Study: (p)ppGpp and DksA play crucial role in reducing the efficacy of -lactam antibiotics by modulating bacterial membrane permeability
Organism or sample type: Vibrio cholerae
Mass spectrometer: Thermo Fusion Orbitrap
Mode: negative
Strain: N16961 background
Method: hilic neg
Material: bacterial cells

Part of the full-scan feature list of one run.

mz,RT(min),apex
406.6296,4.57,3.4e4
336.6915,4.57,3.0e4
302.0663,4.57,2.8e4
135.0311,4.57,2.6e4
242.7903,4.57,2.6e4
314.7259,4.57,2.4e4
484.5568,4.57,2.4e4
556.4920,4.57,2.3e4
135.0297,4.57,2.3e4
374.2451,4.57,2.2e4
540.5179,4.57,2.1e4
390.6554,4.57,2.1e4
464.0149,4.57,2.0e4
558.4893,4.57,2.0e4
410.6241,4.57,2.0e4
554.4949,4.57,1.9e4
706.3546,4.57,1.9e4
688.3832,4.57,1.7e4
542.5153,4.57,1.7e4
614.4508,4.57,1.7e4
112.8969,4.57,1.7e4
265.1481,4.57,1.7e4
632.4219,4.57,1.6e4
404.6324,4.57,1.6e4
704.3574,4.57,1.6e4
196.0728,4.57,1.6e4
240.7933,4.57,1.5e4
300.0090,4.57,1.5e4
222.9681,4.57,1.4e4
329.1528,4.57,1.3e4
262.7589,4.57,1.2e4
300.7490,4.57,1.1e4
394.6500,4.57,1.1e4
96.9219,4.57,1.1e4
173.0819,4.57,1.1e4
674.4065,4.57,1.0e4
168.8575,4.57,9.7e3
166.8605,4.57,9.7e3
164.0119,4.57,9.4e3
302.7462,4.57,8.8e3
207.0511,4.57,8.7e3
634.4196,4.57,8.4e3
544.5127,4.57,8.1e3
155.0097,4.57,7.9e3
338.6890,4.57,7.6e3
136.8929,4.57,7.4e3
780.2871,4.57,7.1e3
185.0455,4.57,6.3e3
470.5800,4.57,6.2e3
298.7519,4.57,6.1e3
694.3753,4.57,5.8e3
405.9216,4.57,5.4e3
691.7187,4.60,1.5e4
257.0565,4.60,1.4e4
242.0519,4.60,1.3e4
100.0402,4.60,9.8e3
364.8954,4.60,8.3e3
136.8629,4.60,8.3e3
408.9465,4.60,5.6e3
147.0450,4.63,6.1e4
465.9263,4.63,5.5e4
469.9207,4.63,2.4e4
541.8563,4.63,2.2e4
689.7217,4.63,1.7e4
579.8122,4.63,1.6e4
543.8533,4.63,1.6e4
302.0069,4.63,1.5e4
615.7890,4.63,1.4e4
581.8090,4.63,1.3e4
617.7864,4.63,1.3e4
539.8590,4.63,1.2e4
487.9083,4.63,1.2e4
673.7473,4.63,1.1e4
693.7158,4.63,8.4e3
525.8823,4.63,8.3e3
613.7915,4.63,7.9e3
599.8148,4.63,7.7e3
675.7445,4.63,7.4e3
523.8849,4.63,6.6e3
673.1741,4.63,6.1e3
263.0887,4.63,5.3e3
561.8410,4.63,5.2e3
545.8511,4.63,5.1e3
505.8794,4.66,3.9e4
503.8823,4.66,3.5e4
385.1618,4.66,1.5e4
507.8767,4.66,1.4e4
451.9497,4.66,1.2e4
577.8148,4.66,9.0e3
771.0001,4.66,5.2e3
477.1727,4.69,5.3e4
266.0883,4.69,4.6e4
429.9496,4.69,3.8e4
244.1304,4.69,2.1e4
503.1746,4.69,1.7e4
395.9881,4.69,1.6e4
447.1635,4.69,1.4e4
288.1567,4.69,1.2e4
788.9713,4.69,1.2e4
449.9525,4.69,1.1e4
415.9729,4.69,9.8e3
485.1195,4.69,9.3e3
376.0199,4.69,8.1e3
539.1513,4.69,7.6e3
826.9461,4.69,7.4e3
714.0444,4.69,7.1e3
525.0675,4.69,6.5e3
321.0556,4.69,5.8e3
344.1353,4.69,5.4e3
431.9469,4.72,3.0e4
319.0584,4.72,1.6e4
413.9757,4.72,1.3e4
357.0011,4.72,1.2e4
566.1607,4.72,1.2e4
287.1249,4.72,7.6e3
750.0213,4.72,6.7e3
513.1493,4.72,6.4e3
340.0431,4.75,3.4e4
345.0802,4.75,2.8e4
367.0492,4.75,2.1e4
351.1775,4.75,1.4e4
192.0336,4.75,1.1e4
285.0917,4.75,9.6e3
159.0661,4.75,8.6e3
280.8280,4.75,7.2e3
537.9555,4.75,7.1e3
130.0734,4.75,5.1e3
124.0402,4.75,5.1e3
486.1744,4.75,5.0e3
228.0644,4.78,5.2e4
677.0648,4.78,3.0e4
143.0348,4.78,2.9e4
451.1351,4.78,2.5e4
413.1792,4.78,2.3e4
450.0073,4.78,1.6e4
310.1509,4.78,1.3e4
131.0842,4.78,1.3e4
750.9970,4.78,8.6e3
281.1075,4.78,8.0e3
752.9946,4.78,7.7e3
772.9976,4.78,7.1e3
342.1056,4.78,6.8e3
116.0796,4.78,6.5e3
697.0675,4.78,6.1e3
383.0361,4.78,5.9e3
513.9111,4.78,5.6e3
506.8831,4.78,5.6e3
515.9084,4.78,5.3e3
127.0399,4.78,5.0e3
677.0828,4.81,4.8e4
161.0454,4.81,3.3e4
160.0614,4.81,3.3e4
439.9785,4.81,2.6e4
611.1818,4.81,2.6e4
350.0720,4.81,2.3e4
462.1481,4.81,1.9e4
282.1435,4.81,1.3e4
900.8787,4.81,1.2e4
342.0402,4.81,1.2e4
661.0908,4.81,1.1e4
489.9054,4.81,1.1e4
679.0803,4.81,1.0e4
368.0441,4.81,1.0e4
282.0404,4.81,9.8e3
752.0187,4.81,9.2e3
478.0385,4.81,9.2e3
282.1288,4.81,9.1e3
567.1819,4.81,7.3e3
455.9916,4.81,6.7e3
790.9688,4.81,5.8e3
862.9037,4.81,5.0e3
364.0877,4.84,3.4e4
749.0183,4.84,3.1e4
113.0242,4.84,2.9e4
71.0137,4.84,2.4e4
284.0917,4.84,1.6e4
133.0153,4.84,1.6e4
282.0282,4.84,1.2e4
898.8812,4.84,1.2e4
344.1828,4.84,1.0e4
394.9944,4.84,9.3e3
297.0827,4.84,8.8e3
659.1117,4.84,8.6e3
701.1092,4.84,8.5e3
187.0611,4.84,8.0e3
896.8835,4.84,7.7e3
225.0617,4.84,7.0e3
468.9272,4.84,6.8e3
960.1760,4.84,6.4e3
244.9824,4.84,6.3e3
152.9862,4.84,5.8e3
639.1090,4.87,5.1e4
338.1094,4.87,5.1e4
99.0086,4.87,5.0e4
400.1111,4.87,4.0e4
715.0388,4.87,1.9e4
438.0670,4.87,1.9e4
190.9519,4.87,1.7e4
687.0935,4.87,1.3e4
441.9757,4.87,1.1e4
547.9759,4.87,1.0e4
433.9445,4.87,1.0e4
174.9779,4.87,9.2e3
922.2008,4.87,8.9e3
277.8610,4.87,8.1e3
683.2030,4.87,8.0e3
628.1720,4.87,8.0e3
279.8581,4.87,6.3e3
751.0154,4.90,3.4e4
713.0418,4.90,2.5e4
474.0438,4.90,2.0e4
786.9742,4.90,1.1e4
587.1585,4.90,1.0e4
848.2679,4.90,9.2e3
448.0490,4.90,8.1e3
156.0665,4.90,7.2e3
733.0442,4.90,7.0e3
283.3496,4.90,7.0e3
282.0328,4.90,6.4e3
996.1323,4.90,6.4e3
424.0045,4.90,6.1e3
438.0202,4.90,5.7e3
486.0235,4.90,5.2e3
145.0141,4.93,5.6e4
164.8360,4.93,4.5e4
328.0900,4.93,3.2e4
625.1975,4.93,3.0e4
357.0204,4.93,2.5e4
753.0129,4.93,1.6e4
824.9487,4.93,1.4e4
182.0571,4.93,1.4e4
678.0858,4.93,1.2e4
453.9942,4.93,1.2e4
958.1777,4.93,9.4e3
623.1352,4.93,8.2e3
735.0415,4.93,7.9e3
360.0124,4.93,7.2e3
270.0848,4.93,6.5e3
527.9267,4.93,6.2e3
321.0616,4.95,2.7e4
464.0229,4.95,2.2e4
282.0245,4.95,1.4e4
282.1408,4.95,1.0e4
811.2272,4.98,3.8e4
187.0724,4.98,3.8e4
566.0910,4.98,3.2e4
640.0237,4.98,1.4e4
441.7515,4.98,1.3e4
271.0687,4.98,8.1e3
586.0936,4.98,7.7e3
884.5099,4.98,6.5e3
343.0203,5.01,4.7e4
677.9974,5.01,3.4e4
676.0003,5.01,3.3e4
274.0934,5.01,2.7e4
152.9957,5.01,2.4e4
812.1419,5.01,1.5e4
171.0063,5.01,1.2e4
749.9333,5.01,1.2e4
660.0269,5.01,9.6e3
679.9945,5.01,9.3e3
136.8928,5.01,8.3e3
244.9953,5.01,8.1e3
660.3038,5.01,7.7e3
245.0881,5.01,7.1e3
713.9563,5.01,6.2e3
313.0309,5.01,5.7e3
753.9271,5.01,5.4e3
303.0019,5.04,4.1e4
602.9825,5.04,3.2e4
281.0363,5.04,2.6e4
344.9686,5.04,2.4e4
329.0047,5.04,2.2e4
676.9148,5.04,2.2e4
678.9121,5.04,1.6e4
604.9798,5.04,1.6e4
327.0464,5.04,1.4e4
305.0475,5.04,1.3e4
751.9304,5.04,1.3e4
378.9318,5.04,1.3e4
213.0171,5.04,1.2e4
513.0758,5.04,1.2e4
587.0087,5.04,9.9e3
350.0510,5.04,7.0e3
302.0663,5.04,6.8e3
93.0344,5.04,5.2e3
392.9085,5.07,5.9e4
153.8685,5.07,5.5e4
394.9057,5.07,4.6e4
468.8382,5.07,4.3e4
466.8410,5.07,3.7e4
542.7709,5.07,2.9e4
470.8355,5.07,2.1e4
452.8643,5.07,2.0e4
201.1245,5.07,2.0e4
274.1411,5.07,1.9e4
544.7680,5.07,1.7e4
540.7737,5.07,1.6e4
450.8672,5.07,1.5e4
376.9345,5.07,1.4e4
616.7034,5.07,1.3e4
526.7970,5.07,1.3e4
752.8449,5.07,1.2e4
304.9990,5.07,1.2e4
396.9030,5.07,1.2e4
345.9949,5.07,1.1e4
243.0278,5.07,9.7e3
231.0277,5.07,9.6e3
155.0097,5.07,5.7e3
402.9373,5.07,5.2e3
173.0091,5.10,5.1e4
155.8655,5.10,3.5e4
363.1200,5.10,1.9e4
284.0817,5.10,1.6e4
600.7296,5.10,1.2e4
187.1088,5.10,8.9e3
157.8625,5.10,6.8e3
113.0606,5.10,6.4e3
303.0503,5.13,3.5e4
358.1986,5.13,2.3e4
556.4920,5.13,1.3e4
164.8391,5.13,1.1e4
234.1582,5.13,9.2e3
118.0409,5.13,5.9e3
147.0297,5.13,5.5e3
258.7643,5.16,6.1e4
260.7615,5.16,3.1e4
408.6269,5.16,2.2e4
259.8163,5.16,2.1e4
406.6297,5.16,2.1e4
482.5595,5.16,2.1e4
222.9681,5.16,1.5e4
484.5568,5.16,1.3e4
540.5179,5.16,1.2e4
261.8925,5.16,1.1e4
464.5875,5.16,1.1e4
137.9178,5.16,1.0e4
290.8405,5.16,9.8e3
538.5206,5.16,9.1e3
166.8331,5.16,9.1e3
404.6324,5.16,8.7e3
300.7491,5.16,8.7e3
244.7875,5.16,8.5e3
630.4248,5.16,7.9e3
632.4223,5.16,7.6e3
208.9346,5.16,7.3e3
173.0042,5.16,6.0e3
253.8269,5.16,5.6e3
366.7704,5.16,5.4e3
394.6502,5.16,5.3e3
268.7934,5.16,5.0e3
332.6970,5.19,5.2e4
215.0674,5.19,5.0e4
118.9306,5.19,5.0e4
316.7230,5.19,3.2e4
120.9276,5.19,1.6e4
298.1774,5.19,1.5e4
240.7933,5.19,1.3e4
112.8970,5.19,1.1e4
230.0670,5.19,1.1e4
468.5826,5.19,1.0e4
340.0723,5.19,1.0e4
554.4947,5.19,9.9e3
478.5651,5.19,8.0e3
692.3782,5.19,7.9e3
292.8378,5.19,7.4e3
300.8695,5.19,7.3e3
221.8525,5.19,6.7e3
309.8594,5.19,6.1e3
560.4868,5.19,6.0e3
213.8799,5.19,5.9e3
346.9284,5.19,5.5e3
207.9995,5.19,5.0e3
344.1828,5.22,2.6e4
232.0052,5.22,1.8e4
102.9566,5.22,1.3e4
704.3575,5.22,1.0e4
470.3351,5.22,9.7e3
415.2202,5.22,9.6e3
283.0819,5.22,9.4e3
706.3549,5.22,8.6e3
146.9658,5.22,8.2e3
178.9429,5.22,7.2e3
224.1656,5.22,6.7e3
372.2143,5.22,6.6e3
108.0214,5.22,6.2e3
104.9537,5.22,6.1e3
338.6891,5.22,5.4e3
227.1402,5.25,5.3e4
256.7672,5.25,4.2e4
334.6942,5.25,4.1e4
221.9764,5.25,3.6e4
258.1461,5.25,3.3e4
135.9208,5.25,2.5e4
119.9468,5.25,2.4e4
314.7260,5.25,1.9e4
206.0024,5.25,1.6e4
314.7311,5.25,1.4e4
223.9736,5.25,1.1e4
516.2679,5.25,9.9e3
